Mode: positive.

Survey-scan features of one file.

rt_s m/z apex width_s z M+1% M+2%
1072 140.954 2.5e2 12 - - -
1072 158.003 3.4e1 10 - - -
1073 126.966 5.1e1 18 - - -
1073 242.887 4.5e1 9 - - -
1073 131.975 4.1e1 15 - - -
1074 270.883 9.4e1 9 - - -
1074 110.972 6.5e1 6 - - -
1074 149.989 2.6e1 6 - - -
1075 114.969 1.7e2 15 - - -
1075 139.966 8.3e1 5 - - -
1075 149.953 5.6e1 19 - - -
1075 289.887 4.7e1 8 - - -
1075 318.792 4.1e1 11 - - -
1075 599.650 2.5e1 6 - - -
1076 113.962 6.9e2 17 - - -
1076 263.864 1.1e2 13 1 26 -
1076 185.985 9.5e1 17 - - -
1076 260.876 9.0e1 12 - - -
1076 156.969 8.1e1 12 1 20 -
1076 136.460 6.7e1 9 - - -
1076 305.894 3.9e1 11 - - -
1077 141.957 8.1e2 18 - - -
1077 186.957 3.5e2 16 - - -
1077 303.880 2.2e2 16 - - -
1077 142.963 1.3e2 16 - - -
1077 155.003 1.1e2 13 - - -
1077 262.860 9.0e1 11 - - -
1077 363.789 7.6e1 11 - - -
1077 512.819 6.7e1 12 - - -
1077 451.780 6.4e1 10 - - -
1077 201.009 4.9e1 12 - - -
1077 412.774 3.4e1 8 - - -
1077 204.967 2.9e1 17 - - -
1078 158.960 7.0e2 21 - - -
1078 258.883 2.0e2 9 - - -
1078 246.861 2.0e2 10 1 14 -
1078 130.967 1.9e2 19 - - -
1078 128.951 1.8e2 20 1 8 -
1078 408.782 1.7e2 13 - - -
1078 111.019 1.4e2 6 - - -
